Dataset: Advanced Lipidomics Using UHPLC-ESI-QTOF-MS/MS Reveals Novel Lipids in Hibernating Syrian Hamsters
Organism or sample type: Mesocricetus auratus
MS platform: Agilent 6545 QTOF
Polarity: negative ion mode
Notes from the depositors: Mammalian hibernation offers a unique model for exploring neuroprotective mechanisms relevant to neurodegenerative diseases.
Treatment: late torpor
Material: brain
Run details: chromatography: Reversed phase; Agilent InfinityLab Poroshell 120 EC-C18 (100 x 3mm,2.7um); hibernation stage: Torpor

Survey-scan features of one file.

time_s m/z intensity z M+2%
614 870.625 1.6e3 - -
615 627.531 1.4e3 1 -
615 729.607 1.3e3 - -
616 803.627 2.1e3 - -
616 782.569 2.0e3 1 -
616 616.506 1.1e3 1 40
616 666.545 1.0e3 - -
617 643.525 1.8e3 1 -
617 624.556 5.2e3 1 -
617 580.530 1.7e3 1 -
617 640.550 1.5e3 1 -
620 806.591 4.1e3 1 18
621 776.580 2.7e3 1 -
621 824.616 1.7e3 - -
622 469.026 1.9e3 - -
622 695.545 1.9e3 - -
623 427.017 1.1e3 - -
623 825.619 1.0e3 1 -
624 782.613 1.7e3 1 -
624 305.022 2.2e3 - -
625 116.972 1.0e3 - -
625 146.967 1.4e3 - -
626 110.007 1.2e3 - -
627 147.004 1.7e3 - -
627 1006.008 1.1e3 - -
628 511.016 2.3e3 - -
628 429.013 1.4e3 - -
628 143.991 1.3e3 - -
628 352.998 9.6e2 - -
629 796.585 1.9e3 1 -
629 182.970 1.2e3 - -
629 176.948 1.1e3 - -
629 172.830 1.2e3 - -
630 793.553 1.5e3 1 30
631 962.620 2.7e3 1 -
631 765.528 1.9e3 - -
631 815.566 1.4e3 - -
631 170.832 1.4e3 - -
631 167.975 1.3e3 - -
632 808.628 1.2e3 1 -
632 409.404 3.4e3 - -
632 792.551 3.0e3 - -
632 865.580 1.4e3 - -
634 908.638 3.6e3 1 -
634 347.010 2.6e3 - -
634 800.624 1.8e3 1 -
636 803.598 1.3e3 - -
636 988.635 1.6e3 1 26
636 102.931 1.0e3 - -
636 168.835 1.0e3 - -
637 640.535 1.0e3 - -
637 345.014 1.0e3 - -
638 410.407 1.3e3 - -
638 690.528 1.0e3 - -
638 387.025 2.9e3 - -
638 178.944 9.9e2 - -
639 637.560 3.7e3 1 -
641 639.531 2.5e3 - -
641 612.511 1.1e3 1 60
642 914.610 2.4e3 1 19
642 802.595 1.7e3 - -
643 593.019 1.6e3 - -
643 833.549 1.1e3 - -
644 891.596 1.9e3 - -
644 778.595 4.0e3 1 14
645 149.978 2.2e3 - -
645 832.547 2.1e3 - -
645 751.547 4.6e3 1 -
645 996.611 1.2e3 - -
645 142.019 9.7e2 - -
646 860.599 1.1e3 - -
647 123.968 1.1e3 - -
647 158.938 1.1e3 - -
647 674.512 2.3e3 1 -
647 228.938 1.2e3 - -
649 124.966 1.0e3 - -
649 816.591 7.8e3 - -
650 818.565 3.7e3 - -
650 869.559 1.4e3 1 -
651 817.594 2.2e3 - -
651 101.966 1.9e3 - -
651 1020.552 1.6e3 - -
652 168.972 4.5e3 - -
652 791.543 2.3e3 - -
652 650.302 1.1e3 - -
652 938.549 3.9e3 1 24
652 499.451 1.5e3 1 -
652 882.541 1.1e3 - -
653 856.546 7.0e3 1 22
654 819.567 2.0e3 - -
654 974.622 1.2e3 1 40
655 918.633 2.8e3 1 25
656 715.972 1.6e3 - -
656 941.003 4.5e3 - -
658 517.297 1.2e3 - -
660 156.942 1.2e3 - -
660 120.039 1.0e3 - -
661 777.561 2.6e3 - -
661 969.620 1.2e3 - -
661 121.029 1.4e3 - -
661 183.004 1.2e3 - -
661 1050.619 1.0e3 - -
663 699.519 3.4e3 - -
663 828.610 1.1e3 1 -
663 946.625 1.1e3 - -
664 906.633 2.2e3 - -
664 116.928 2.4e3 - -
664 1028.540 1.2e3 - -
665 864.534 5.1e3 1 15
665 968.617 2.1e3 - -
665 730.538 1.7e3 1 -
665 808.526 1.3e3 - -
665 946.537 2.7e3 1 16
666 972.641 3.4e3 1 24
666 887.617 2.5e3 - -
666 119.923 2.0e3 - -
666 455.277 1.1e3 - -
667 844.579 1.2e3 - -
667 470.278 3.5e3 1 -
667 907.637 1.3e3 - -
668 115.920 1.9e3 - -
668 441.261 1.5e3 - -
669 841.603 2.9e3 - -
669 886.614 5.5e3 - -
670 468.281 6.4e3 - -
670 582.369 1.5e3 - -
670 1140.613 1.4e3 1 -
670 1016.622 4.1e3 1 21
670 997.012 1.5e3 - -
670 519.281 1.5e3 - -
670 482.298 1.3e3 - -
670 294.179 1.2e3 - -
670 1076.639 1.1e3 1 -
670 812.572 9.8e2 1 -
671 898.676 5.7e3 1 19
671 934.619 3.9e3 1 -
671 395.313 3.4e3 - -
671 874.557 3.2e3 1 -
671 850.544 3.0e3 1 90
671 1096.805 2.1e3 1 33
671 1082.790 1.9e3 1 27
671 1098.625 1.7e3 1 24
671 869.648 1.7e3 - -
671 1472.148 1.2e3 1 -
671 889.633 1.0e3 - -
671 127.075 1.0e3 - -
671 994.641 6.6e3 1 -
671 101.933 2.4e3 - -
671 854.578 1.8e3 1 -
671 271.227 1.2e3 - -
671 867.600 9.9e2 - -
672 816.617 8.0e3 1 17
672 870.645 6.6e3 1 16
672 768.554 3.3e3 1 -
672 1048.805 2.7e3 1 32
672 815.618 2.1e3 - -
672 1110.819 1.7e3 1 -
672 956.561 1.4e3 1 -
672 1054.884 1.3e3 1 -
672 1062.821 2.7e3 1 29
672 1076.835 2.1e3 1 34
672 217.002 1.8e3 - -
672 703.567 1.2e3 1 -
673 853.542 1.4e3 - -
673 309.172 1.4e3 - -
673 996.645 1.4e3 - -
673 292.202 9.7e2 - -
673 1498.163 2.3e3 1 61
673 319.230 1.8e3 - -
673 915.616 9.8e2 1 -
674 956.612 6.9e3 1 29
674 896.660 4.4e3 1 -
674 924.692 4.0e3 1 14
674 876.559 2.1e3 1 100
674 542.493 1.9e3 1 -
674 838.591 1.8e3 1 -
674 1102.852 1.5e3 1 -
674 880.593 1.3e3 - -
674 1136.835 1.1e3 1 -
674 842.632 5.7e3 1 21
674 881.648 5.1e3 - -
674 928.582 4.6e3 1 -
674 1074.821 2.1e3 1 -
674 1088.836 1.8e3 1 -
674 1122.820 1.6e3 1 -
674 822.626 1.5e3 1 -
674 1124.641 1.3e3 1 -
674 880.637 1.2e3 - -
674 1108.805 1.2e3 1 -
674 928.670 9.9e2 1 -
675 127.054 6.8e3 - -
675 1020.656 5.4e3 1 22
675 1042.638 3.3e3 1 25
675 1524.178 2.6e3 1 47
675 895.662 1.2e3 - -
675 960.635 2.8e3 1 25
675 126.058 2.0e3 - -
675 916.556 1.5e3 - -
676 876.711 4.4e3 1 28
676 891.729 3.2e3 1 -
676 703.549 1.9e3 - -
676 862.695 1.8e3 - -
676 1054.555 1.4e3 1 -
676 1548.178 1.3e3 1 59
676 835.539 1.3e3 - -
676 858.547 1.2e3 - -
676 566.283 1.0e3 - -
677 890.549 7.1e3 1 19
677 856.742 6.4e3 1 -
677 648.286 1.3e3 - -
677 811.528 1.1e3 - -
677 842.726 6.6e3 1 24
677 158.975 5.2e3 1 -
677 130.943 3.4e3 - -
677 904.742 3.3e3 1 31
678 914.549 6.5e3 1 -
678 890.726 4.8e3 - -
678 972.552 3.1e3 1 22
678 884.773 1.9e3 1 -
678 648.498 1.7e3 - -
678 870.758 4.2e3 1 -
678 665.570 3.0e3 1 -
678 1292.085 2.4e3 1 44
678 858.733 1.5e3 1 -
678 650.302 1.3e3 - -
678 525.466 1.2e3 - -
678 568.298 9.9e2 - -
679 996.552 3.0e3 1 23
679 1316.086 1.9e3 1 41
679 1078.554 1.6e3 1 -
679 685.574 1.2e3 1 -
679 830.688 1.2e3 1 -
679 609.546 1.1e3 - -
679 780.554 1.0e3 - -
679 644.461 7.5e3 1 101
679 584.541 4.6e3 1 -
679 646.503 3.3e3 1 -
679 592.528 2.9e3 - -
679 640.552 2.2e3 - -
679 655.570 2.0e3 - -
679 663.569 1.7e3 - -
679 1150.084 1.7e3 1 40
679 644.506 1.6e3 1 -
679 621.630 1.2e3 - -
679 661.522 1.1e3 1 -
679 908.649 1.1e3 1 -
680 647.463 3.2e3 - -
680 620.369 2.4e3 - -
680 684.523 2.1e3 1 34
680 664.516 2.0e3 1 86
680 607.541 1.9e3 - -
680 656.548 1.4e3 - -
680 608.556 1.3e3 - -
680 692.597 1.2e3 - -
680 668.545 1.1e3 - -
680 591.533 1.1e3 - -
680 664.567 7.3e3 - -
680 696.577 2.8e3 1 25
680 638.571 1.7e3 1 -
680 846.790 1.7e3 1 -
680 722.593 1.1e3 - -
681 681.537 2.6e3 - -
681 593.531 1.4e3 - -
681 626.419 1.4e3 - -
681 638.536 1.3e3 1 -
681 670.563 1.0e3 - -
681 1145.654 1.1e3 1 -
682 981.649 5.4e3 1 20
682 1063.651 2.5e3 1 -
682 921.631 1.0e3 - -
683 858.558 1.1e3 - -
684 878.565 1.7e3 1 51
684 861.484 1.6e3 1 -
684 1066.615 6.7e3 1 18
684 622.541 4.9e3 1 -
684 776.559 3.5e3 1 19
684 1148.618 2.9e3 1 17
684 757.498 1.5e3 1 -
684 924.591 1.4e3 1 -
684 798.562 1.4e3 - -
684 1582.197 1.2e3 1 57
685 843.657 4.5e3 1 21
685 925.660 1.2e3 1 -
685 943.487 1.1e3 - -
686 667.598 3.7e3 1 -
686 976.635 1.0e3 - -
686 938.653 4.9e3 1 -
686 910.624 3.0e3 1 -
687 960.635 1.0e3 1 -
687 515.446 1.0e3 - -
687 885.641 7.0e3 1 20
687 964.669 4.8e3 1 20
687 905.650 1.5e3 1 -
687 1046.672 1.3e3 1 -
688 936.638 3.1e3 1 -
688 908.660 1.9e3 1 -
688 1608.214 1.0e3 1 58
688 978.643 2.0e3 1 -
688 253.216 1.2e3 - -
689 896.640 6.2e3 1 19
689 868.612 5.8e3 1 24
689 838.557 3.7e3 - -
689 887.499 1.5e3 1 -
689 914.604 1.1e3 1 -
689 854.649 9.8e2 - -
689 768.553 8.1e3 1 -
689 983.018 2.4e3 - -
689 839.636 1.7e3 - -
690 656.581 2.1e3 1 -
690 773.583 1.9e3 1 -
690 525.467 1.2e3 - -
690 950.606 1.4e3 - -
690 1026.603 1.1e3 - -
691 780.634 7.9e3 1 16
691 932.646 3.8e3 1 25
691 922.659 2.3e3 1 32
691 866.649 1.5e3 1 -
691 871.621 1.5e3 - -
691 886.578 1.3e3 - -
691 636.555 1.1e3 1 -
691 876.572 6.7e3 1 -
691 988.636 6.2e3 1 19
691 822.579 5.0e3 1 46
691 1634.230 4.5e3 1 52
691 764.559 2.9e3 1 -
691 850.599 2.4e3 1 -
691 675.570 1.3e3 - -
691 874.822 1.2e3 1 -
691 800.542 1.2e3 1 -
691 1694.240 1.1e3 1 65
691 1582.177 1.1e3 1 -
692 958.576 1.7e3 1 -
692 1070.639 1.0e3 1 -
692 772.585 2.5e3 - -
692 783.514 1.6e3 1 -
692 986.584 1.2e3 - -
693 1092.630 8.0e3 1 19
693 405.285 9.9e2 - -
693 878.638 5.3e3 1 -
693 818.581 3.8e3 1 -
693 1174.633 2.5e3 1 -
693 829.598 1.2e3 - -
694 954.639 7.0e3 1 21
694 799.594 2.7e3 1 -
694 1036.642 2.4e3 1 -
694 157.122 1.0e3 - -
695 869.673 3.3e3 1 -
695 679.561 1.6e3 - -
695 802.567 1.0e3 - -
695 1532.161 9.8e2 1 -
695 854.631 3.5e3 1 -
695 904.581 3.1e3 1 -
695 996.656 2.5e3 1 42
695 936.636 1.7e3 1 -
695 1018.638 1.6e3 1 -
695 1050.820 1.2e3 1 -
695 270.251 1.1e3 - -
695 1056.899 1.0e3 - -
696 1518.191 3.4e3 1 51
696 818.622 2.4e3 1 -
696 1078.850 1.1e3 - -
696 460.329 4.3e3 - -
696 751.548 4.3e3 - -
696 864.572 4.0e3 - -
696 932.613 3.3e3 1 -
696 1072.566 1.8e3 1 -
696 854.580 1.5e3 - -
697 877.607 7.7e3 - -
697 940.669 6.2e3 1 21
697 912.638 5.3e3 1 -
697 826.631 4.7e3 1 -
697 863.647 3.8e3 1 27
697 990.562 3.7e3 1 -
697 958.627 2.4e3 1 -
697 1544.206 2.1e3 1 55
697 796.555 2.0e3 - -
697 1022.672 1.8e3 1 -
697 797.562 1.7e3 - -
697 931.601 1.5e3 - -
697 802.513 1.4e3 - -
697 666.297 1.0e3 - -
697 242.175 9.6e2 - -
697 884.664 3.7e3 1 -
697 1054.644 2.2e3 1 -
697 900.689 1.3e3 - -
697 962.652 1.1e3 - -
697 485.259 1.1e3 - -
697 880.567 1.0e3 - -
698 566.550 6.4e3 1 -
698 698.501 1.4e3 - -
698 1076.835 1.4e3 1 -
698 666.580 1.1e3 - -
698 602.527 6.3e3 1 35
698 737.592 3.4e3 1 -
698 934.576 3.3e3 1 -
698 948.673 3.2e3 1 -
698 966.634 2.2e3 1 -
698 850.822 1.9e3 1 -
698 938.602 1.6e3 1 -
698 920.560 1.5e3 - -
